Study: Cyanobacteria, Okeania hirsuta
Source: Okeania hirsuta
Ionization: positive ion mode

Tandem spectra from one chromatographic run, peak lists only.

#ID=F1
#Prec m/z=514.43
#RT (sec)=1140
#m/z (Th), relative abundance
239.0486, 12
241.1162, 16
260.7748, 6
349.0797, 6
356.9171, 6
394.3882, 5
395.4735, 100
404.1915, 6
422.1071, 6
429.2312, 9
435.4187, 42
454.3784, 12
458.6592, 6
468.0755, 18
471.2418, 7
476.2097, 16
478.0804, 30
479.2534, 7
481.8105, 29
482.8648, 5
495.5799, 11
496.2932, 12
//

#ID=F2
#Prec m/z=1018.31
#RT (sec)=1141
#m/z (Th), relative abundance
597.5049, 13
611.6284, 16
641.3149, 13
651.5593, 26
659.5179, 76
663.5933, 14
669.0391, 18
677.2582, 23
771.6481, 14
787.6918, 14
813.7831, 23
861.8202, 24
885.1056, 28
914.3801, 13
932.9518, 15
949.4995, 18
957.3824, 33
971.3248, 66
974.4501, 100
986.0090, 26
1000.4121, 16
1001.2437, 19
//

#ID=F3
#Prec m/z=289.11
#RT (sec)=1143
#m/z (Th), relative abundance
109.1460, 14
133.1777, 57
135.0153, 31
150.1642, 30
159.0844, 57
161.1159, 18
175.0584, 100
176.9370, 45
187.1562, 24
201.0723, 59
206.1043, 19
211.1837, 20
220.9802, 48
231.8591, 62
233.2124, 15
242.0392, 54
245.2546, 24
251.9677, 25
260.1375, 20
270.2322, 33
273.3023, 40
274.3252, 16
//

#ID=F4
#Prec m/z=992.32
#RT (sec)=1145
#m/z (Th), relative abundance
405.3404, 7
417.1276, 7
536.5578, 6
551.3215, 12
575.2870, 7
612.6697, 9
681.2976, 100
682.5073, 44
698.5448, 20
713.3794, 25
714.5227, 15
723.7039, 9
771.6171, 7
805.4191, 6
831.3826, 9
907.5426, 13
917.4076, 11
918.1843, 9
923.3196, 14
955.7400, 7
956.5925, 7
974.9415, 7
//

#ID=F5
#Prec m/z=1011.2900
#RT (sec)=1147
#m/z (Th), relative abundance
354.3653, 10
519.4252, 14
569.2675, 36
610.1970, 22
643.5087, 17
676.2243, 31
682.5797, 34
683.4359, 100
684.6150, 30
730.2155, 16
731.3041, 76
735.9578, 14
806.7509, 26
829.5795, 19
839.6307, 20
861.8861, 15
871.1991, 17
885.7708, 14
904.8441, 21
906.5118, 24
926.6648, 16
966.5680, 12
//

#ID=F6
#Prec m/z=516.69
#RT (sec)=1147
#m/z (Th), relative abundance
176.1393, 16
224.2162, 20
229.2912, 38
237.8970, 49
416.3080, 17
423.0656, 20
432.2997, 67
438.3357, 52
444.4032, 50
454.8698, 17
461.4255, 42
466.3447, 28
470.4249, 55
474.1147, 31
476.4609, 35
484.2416, 36
487.2928, 100
489.4849, 66
494.3226, 20
498.1708, 41
501.3596, 100
508.3783, 75
//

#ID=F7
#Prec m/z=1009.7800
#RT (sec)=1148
#m/z (Th), relative abundance
519.6514, 14
681.2711, 100
682.4220, 73
729.9579, 67
730.8175, 50
731.4890, 61
732.7023, 28
743.9611, 27
772.3444, 29
810.7092, 21
821.2155, 16
847.8162, 17
848.6332, 16
884.3519, 37
894.9576, 28
927.4337, 53
929.1128, 20
948.3964, 16
963.4608, 13
967.5901, 16
972.5585, 13
991.2382, 39
//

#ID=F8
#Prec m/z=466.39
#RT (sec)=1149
#m/z (Th), relative abundance
146.0511, 7
147.0320, 23
153.9440, 8
154.9559, 18
163.9699, 42
164.9799, 8
172.1534, 26
182.0094, 15
182.9439, 23
189.0729, 14
200.0326, 31
207.0965, 6
224.2136, 11
236.1024, 12
242.0294, 11
260.1123, 51
352.2761, 16
370.2670, 85
378.1006, 100
388.0991, 10
406.2614, 36
424.1128, 19
//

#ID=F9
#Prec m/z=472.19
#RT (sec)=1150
#m/z (Th), relative abundance
156.9467, 18
165.0586, 11
187.1353, 29
202.8980, 9
225.1383, 17
229.1613, 17
235.2943, 9
236.2423, 24
244.0453, 17
252.9881, 13
265.2327, 8
291.1932, 12
313.9366, 15
328.2117, 17
371.3573, 14
373.3107, 67
381.0555, 18
383.0990, 39
409.3843, 30
412.0319, 24
450.9472, 21
456.7910, 100
//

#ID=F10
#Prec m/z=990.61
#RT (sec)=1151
#m/z (Th), relative abundance
576.4384, 12
649.7013, 12
650.4147, 26
657.4907, 20
681.1633, 100
681.8649, 42
682.6028, 42
693.2706, 30
694.5156, 59
695.3166, 26
697.5244, 29
698.5415, 19
710.9297, 25
712.4453, 35
713.5704, 26
803.6847, 48
809.9122, 12
828.0354, 39
913.7959, 17
922.0350, 25
953.6345, 20
971.2981, 16
//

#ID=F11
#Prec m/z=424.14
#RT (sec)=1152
#m/z (Th), relative abundance
149.0057, 14
155.0603, 8
164.1184, 15
165.0963, 9
181.9332, 20
199.9853, 89
201.0471, 11
218.2331, 13
224.1462, 22
236.0781, 17
284.2020, 8
288.8982, 9
328.3448, 16
334.9731, 8
342.3995, 8
352.3057, 14
370.3769, 84
378.2356, 15
388.3570, 71
392.1985, 22
406.0714, 100
410.2069, 11
//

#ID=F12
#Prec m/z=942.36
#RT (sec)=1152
#m/z (Th), relative abundance
606.9866, 6
631.3807, 100
632.4721, 31
634.3837, 5
646.3074, 14
647.6402, 7
685.2632, 13
697.7013, 10
702.9216, 7
713.3057, 10
731.7158, 7
755.3472, 15
765.0970, 7
771.1527, 6
779.6578, 7
795.4563, 19
804.5048, 13
823.3871, 6
843.2834, 9
886.6201, 8
922.9976, 11
924.5549, 11
//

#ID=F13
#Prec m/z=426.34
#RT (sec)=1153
#m/z (Th), relative abundance
146.1887, 7
147.0707, 14
164.0747, 10
166.0215, 6
181.9226, 24
183.0891, 6
184.9024, 10
187.8403, 6
189.1114, 6
202.0899, 34
220.1549, 22
236.1711, 23
324.1252, 9
342.3539, 9
369.9591, 30
380.3490, 46
383.9722, 9
388.1868, 52
390.3721, 11
394.3114, 69
396.0238, 8
408.1461, 100
//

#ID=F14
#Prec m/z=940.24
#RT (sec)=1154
#m/z (Th), relative abundance
405.3964, 54
503.4531, 19
505.0113, 9
583.3784, 100
584.6536, 49
610.8328, 13
613.2463, 31
627.9460, 8
628.6862, 23
671.3917, 22
697.7499, 9
711.3821, 4
731.5984, 45
735.3778, 8
755.0881, 12
778.6078, 23
835.4923, 7
860.5012, 8
867.5691, 9
879.5659, 47
894.4662, 6
921.6884, 14
//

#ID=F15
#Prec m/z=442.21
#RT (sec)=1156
#m/z (Th), relative abundance
182.2187, 15
186.1593, 31
258.2463, 57
277.3195, 13
278.1506, 11
306.1741, 100
312.1033, 25
347.1433, 32
373.2634, 16
386.7894, 5
391.0225, 6
398.3776, 22
400.2359, 11
410.2617, 52
419.7808, 20
426.4779, 29
440.2031, 20
//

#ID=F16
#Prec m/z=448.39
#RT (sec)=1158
#m/z (Th), relative abundance
174.1148, 4
183.0347, 8
242.2439, 7
279.1605, 16
410.2210, 100
411.4500, 26
412.3436, 5
416.2445, 26
429.1816, 26
430.2967, 74
431.2924, 7
//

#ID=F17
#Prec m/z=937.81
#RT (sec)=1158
#m/z (Th), relative abundance
271.9232, 15
318.3347, 14
501.4059, 22
532.9739, 26
542.0858, 16
549.3853, 19
583.0654, 62
607.4442, 59
659.3556, 51
660.3051, 41
681.3222, 100
682.2888, 95
693.7018, 38
743.4585, 18
774.4943, 24
791.5876, 51
869.2494, 39
877.5326, 65
891.5342, 17
905.0747, 74
907.4596, 14
919.3893, 77
//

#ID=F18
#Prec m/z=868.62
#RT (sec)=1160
#m/z (Th), relative abundance
495.3442, 17
555.4830, 52
556.8458, 23
583.2235, 70
585.6437, 19
590.5724, 30
611.4443, 35
612.3262, 19
613.6818, 18
639.2139, 39
641.1376, 42
642.0317, 51
642.6893, 67
705.3676, 19
719.9144, 20
733.2844, 20
747.6918, 100
748.6190, 61
779.2345, 19
809.8326, 25
812.6617, 16
849.7258, 47
//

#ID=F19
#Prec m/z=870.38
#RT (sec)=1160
#m/z (Th), relative abundance
397.4708, 23
533.4672, 32
556.4629, 46
583.2795, 65
584.7526, 43
585.5832, 27
591.0731, 39
613.2812, 25
614.1407, 24
626.4148, 31
643.2944, 65
653.6239, 33
691.6497, 34
707.3984, 29
709.0978, 25
733.1989, 25
784.2096, 33
824.0961, 32
831.5105, 52
833.3556, 55
851.4684, 100
852.4677, 37
//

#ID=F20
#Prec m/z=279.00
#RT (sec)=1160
#m/z (Th), relative abundance
122.8951, 54
132.9899, 33
165.1176, 81
176.1182, 59
187.2418, 40
191.0480, 26
195.0462, 76
197.2045, 31
209.2421, 46
219.1966, 28
220.2449, 84
221.1542, 100
222.8596, 65
233.1490, 35
235.1723, 31
236.1194, 71
241.9667, 30
249.1287, 47
250.2362, 62
251.1798, 71
259.8714, 89
261.3093, 77
//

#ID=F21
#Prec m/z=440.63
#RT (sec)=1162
#m/z (Th), relative abundance
145.9677, 6
147.0628, 7
164.1838, 14
165.8227, 8
171.9898, 8
181.8803, 6
183.1467, 13
184.1057, 11
199.8789, 20
202.2336, 13
216.2176, 7
260.1059, 15
344.2700, 8
352.1284, 18
354.2179, 7
362.2832, 9
372.3492, 12
380.0473, 16
398.1993, 7
404.1109, 5
408.1667, 100
422.1927, 10
//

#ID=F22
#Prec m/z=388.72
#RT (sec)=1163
#m/z (Th), relative abundance
118.9109, 24
146.8200, 50
165.0995, 43
182.1300, 53
217.1804, 24
234.1672, 45
235.2490, 58
250.2588, 24
270.9868, 75
288.9881, 25
296.2969, 50
315.2058, 52
326.1650, 41
328.1703, 39
343.3602, 31
352.3468, 94
355.8919, 100
360.1583, 66
361.3994, 74
370.2575, 78
371.2212, 79
373.3346, 36
//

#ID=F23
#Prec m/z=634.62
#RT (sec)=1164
#m/z (Th), relative abundance
286.8909, 14
434.1436, 13
453.4894, 21
462.3347, 33
488.8885, 11
520.4895, 17
529.7430, 28
531.2758, 13
549.7187, 13
552.4775, 43
571.7017, 13
572.6740, 22
577.4725, 14
589.2958, 14
590.3508, 18
598.6192, 36
602.2455, 16
603.5840, 12
615.0948, 13
616.0762, 83
617.0289, 100
617.6571, 33
//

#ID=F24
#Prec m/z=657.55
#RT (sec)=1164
#m/z (Th), relative abundance
429.2782, 43
430.3473, 5
469.2980, 100
470.2638, 10
//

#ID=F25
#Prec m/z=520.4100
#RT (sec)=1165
#m/z (Th), relative abundance
164.1839, 6
247.2697, 5
363.1771, 24
396.4339, 14
418.3548, 7
424.2266, 34
425.3662, 8
432.2927, 100
433.3547, 24
442.2090, 5
460.3013, 50
461.4312, 14
474.1859, 5
478.3404, 8
484.2814, 8
492.1469, 6
//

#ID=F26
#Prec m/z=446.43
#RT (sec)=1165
#m/z (Th), relative abundance
408.2365, 78
410.2660, 100
411.4640, 5
414.2796, 8
428.1862, 26
//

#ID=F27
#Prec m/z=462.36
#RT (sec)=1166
#m/z (Th), relative abundance
199.2153, 5
214.9332, 6
243.1323, 10
279.2365, 14
316.2149, 8
337.2337, 88
363.3079, 30
377.3130, 11
380.3312, 6
398.2802, 34
406.2509, 5
408.2070, 5
426.3084, 100
427.3737, 12
430.2418, 10
434.2347, 45
443.2812, 5
//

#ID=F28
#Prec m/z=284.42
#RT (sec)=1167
#m/z (Th), relative abundance
88.0615, 100
102.0839, 31
234.2345, 4
242.1323, 5
252.1562, 5
266.1319, 12
//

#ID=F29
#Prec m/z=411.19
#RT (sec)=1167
#m/z (Th), relative abundance
148.1163, 12
159.0562, 19
166.2150, 35
167.1537, 35
187.2369, 53
204.0457, 100
223.9794, 11
241.1252, 11
269.2825, 29
291.1179, 14
337.2323, 32
340.3858, 17
342.6792, 24
343.4007, 14
354.1390, 51
361.1157, 11
365.1178, 18
372.3739, 56
374.7704, 26
383.4546, 28
392.2837, 60
393.3427, 16
//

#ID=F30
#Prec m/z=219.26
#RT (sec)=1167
#m/z (Th), relative abundance
95.0585, 13
104.9764, 11
107.1032, 7
109.0023, 30
118.9844, 14
121.0729, 11
123.0932, 7
133.1028, 7
135.0878, 27
137.1424, 8
145.1280, 22
147.1199, 6
149.0735, 14
159.0564, 18
161.1537, 27
163.0365, 34
173.0936, 8
175.1983, 18
177.1952, 32
191.1113, 56
201.1096, 100
203.1469, 10
//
